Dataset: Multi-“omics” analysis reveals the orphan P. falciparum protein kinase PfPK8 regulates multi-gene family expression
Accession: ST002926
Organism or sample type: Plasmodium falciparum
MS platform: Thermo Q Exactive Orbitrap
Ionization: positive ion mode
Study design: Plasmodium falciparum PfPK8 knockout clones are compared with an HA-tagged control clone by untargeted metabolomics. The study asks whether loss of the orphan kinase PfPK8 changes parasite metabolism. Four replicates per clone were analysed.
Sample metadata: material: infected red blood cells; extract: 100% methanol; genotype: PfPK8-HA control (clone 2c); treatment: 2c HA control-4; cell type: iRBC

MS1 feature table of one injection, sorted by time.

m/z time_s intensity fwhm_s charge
894.420 708 4.8e5 14 1
857.378 708 2.1e5 13 1
395.178 708 1.6e5 14 -
227.139 708 1.4e5 17 -
206.139 708 1.4e5 29 -
110.071 709 1.3e5 20 -
192.123 709 1.3e5 12 -
747.571 709 1.1e5 11 -
229.080 711 2.1e5 16 -
249.096 711 2.0e5 11 -
265.070 711 1.3e5 19 -
112.050 712 9.6e5 11 -
207.097 712 7.0e5 18 1
289.049 712 5.1e5 45 1
487.178 712 4.5e5 9 1
161.096 712 4.4e5 37 -
266.075 712 4.0e5 12 -
299.220 712 3.7e5 47 -
245.186 712 3.5e5 76 -
248.124 712 3.4e5 19 -
380.113 712 3.3e5 15 -
340.315 712 3.0e5 10 -
282.049 712 3.0e5 10 -
328.134 712 2.9e5 28 -
246.134 712 2.5e5 58 -
293.136 712 2.2e5 22 -
351.250 712 2.0e5 11 -
262.129 712 1.9e5 49 -
429.695 712 1.8e5 9 -
339.119 712 1.8e5 15 -
402.094 712 1.7e5 11 -
340.193 712 1.6e5 7 -
742.301 712 1.6e5 15 1
356.756 712 1.4e5 5 -
235.080 712 1.4e5 21 -
157.086 712 1.4e5 16 -
144.065 712 1.3e5 10 -
290.160 712 1.3e5 26 -
85.064 712 1.3e5 98 -
493.737 712 1.3e5 7 -
307.060 712 1.3e5 43 -
300.706 712 1.3e5 11 -
186.136 712 1.2e5 10 -
216.179 712 1.2e5 16 -
344.134 712 1.2e5 7 -
720.319 713 4.1e5 15 1
177.091 713 1.8e5 15 -
173.080 713 1.2e5 5 -
128.953 713 1.2e5 33 -
340.328 713 1.1e5 15 -
272.197 713 1.1e5 28 -
194.118 714 2.8e5 88 -
104.071 715 1.0e6 112 1
234.077 715 6.9e5 80 -
340.215 715 5.5e5 14 -
100.112 715 2.2e5 51 -
213.077 715 2.0e5 13 -
453.276 715 2.0e5 9 -
235.172 715 1.9e5 16 -
380.148 715 1.8e5 15 -
348.774 715 1.3e5 13 3
213.115 715 1.2e5 8 -
123.040 715 1.2e5 40 -
213.178 715 1.1e5 13 -
340.294 718 3.6e5 20 -
147.076 719 6.6e5 14 1
348.756 719 1.5e5 6 -
361.171 720 1.9e5 27 -
162.076 720 1.6e5 30 -
362.085 721 1.5e5 15 -
297.119 722 2.9e5 13 -
169.058 722 2.3e5 11 -
205.068 723 3.5e5 54 -
330.073 723 1.1e5 19 -
617.179 723 1.1e5 21 -
276.196 724 2.1e5 160 -
275.112 724 1.4e5 11 -
270.144 725 2.4e5 28 -
449.689 726 1.3e5 13 2
167.034 727 4.3e5 40 -
194.103 727 2.4e5 18 -
204.087 727 1.5e5 19 -
176.092 727 1.3e5 15 -
218.113 729 3.3e5 13 -
810.133 729 2.1e5 13 1
243.109 731 3.9e5 15 -
405.570 731 1.7e5 12 -
247.129 732 1.0e6 14 1
506.225 732 5.5e5 13 1
274.092 732 2.0e5 11 -
150.027 732 1.5e5 29 -
320.091 733 1.8e5 48 -
152.043 733 1.6e5 9 -
301.151 734 6.9e5 16 -
329.244 734 1.5e5 51 -
413.164 734 1.3e5 11 -
348.775 735 1.8e5 24 -
153.054 735 1.6e5 13 -
718.018 735 1.3e5 12 -
230.066 736 1.8e5 13 -
248.076 736 1.2e5 10 -
720.018 736 1.1e5 8 -
278.123 737 3.6e5 14 -
288.203 737 3.2e5 18 -
340.294 737 3.0e5 5 -
152.068 737 2.8e5 13 -
556.236 737 1.9e5 12 -
269.040 737 1.5e5 16 -
347.248 737 1.4e5 5 -
302.155 737 1.3e5 8 -
557.785 737 1.1e5 9 2
281.136 738 3.8e5 8 -
644.361 738 3.5e5 12 1
391.182 738 3.4e5 14 -
341.174 738 2.2e5 13 -
177.087 738 1.3e5 12 -
143.045 739 5.2e5 16 -
130.103 739 2.8e5 8 -
402.144 739 1.5e5 9 -
221.175 739 1.4e5 4 -
454.848 739 1.3e5 8 -
340.303 740 4.3e5 4 -
340.225 740 3.2e5 6 -
376.137 740 2.9e5 8 -
130.069 740 2.2e5 14 -
212.079 740 1.8e5 9 -
130.096 741 1.1e6 4 -
453.410 741 1.7e5 6 -
163.060 742 2.5e5 15 -
131.084 742 1.3e5 13 -
161.081 742 1.3e5 9 -
173.092 743 1.1e6 14 1
428.178 743 7.7e5 13 1
300.130 743 1.6e5 16 -
334.259 743 1.5e5 6 -
163.076 743 1.4e5 5 -
223.075 743 1.3e5 8 -
356.756 743 1.3e5 15 -
414.170 743 1.2e5 5 -
342.259 743 1.2e5 5 -
97.065 743 1.2e5 18 -
260.197 744 3.6e5 15 -
364.136 744 3.6e5 11 -
198.089 744 1.1e5 15 -
633.262 745 3.8e5 15 -
401.204 745 1.3e5 9 -
235.164 746 4.5e5 9 -
234.108 747 7.8e5 21 1
244.129 747 7.7e5 11 -
140.068 747 5.3e5 11 -
304.150 747 2.8e5 15 -
162.050 747 2.1e5 11 -
358.233 747 2.0e5 8 -
277.731 747 1.6e5 10 -
138.055 747 1.3e5 48 -
344.091 748 6.2e5 15 1
340.215 748 5.0e5 21 2
212.073 748 2.8e5 6 -
871.076 748 1.9e5 5 -
526.875 748 1.3e5 6 -
598.417 748 1.2e5 5 -
437.134 748 1.1e5 8 -
574.094 749 3.6e5 13 1
340.225 749 3.3e5 11 -
338.050 749 2.7e5 25 -
135.113 749 1.7e5 10 -
458.187 749 1.6e5 14 -
634.265 749 1.4e5 15 -
179.041 749 1.3e5 12 -
660.061 749 1.1e5 8 -
118.094 750 7.8e5 10 -
333.079 750 2.6e5 16 -
130.096 750 2.3e5 7 -
119.083 750 1.8e5 13 -
607.060 750 1.3e5 18 -
118.101 750 1.3e5 14 -
356.755 750 1.2e5 4 -
709.073 751 1.1e6 20 -
336.053 751 1.7e5 17 -
370.172 751 1.7e5 14 -
550.063 751 1.5e5 21 -
212.128 751 1.1e5 21 -
284.099 752 1.0e6 14 1
719.059 752 5.7e5 19 -
147.076 753 2.5e5 18 -
496.204 753 2.4e5 14 -
340.317 753 1.9e5 4 -
721.054 754 1.9e5 16 -
440.143 754 1.3e5 7 -
605.063 754 1.3e5 20 -
393.051 754 1.2e5 15 -
342.044 754 1.1e5 15 -
318.130 755 3.9e5 15 -
444.056 755 2.7e5 19 1
553.059 755 2.5e5 25 -
554.057 755 2.4e5 22 -
340.047 755 2.2e5 21 -
1194.088 755 2.2e5 14 1
1192.090 755 2.0e5 11 1
192.138 755 2.0e5 89 -
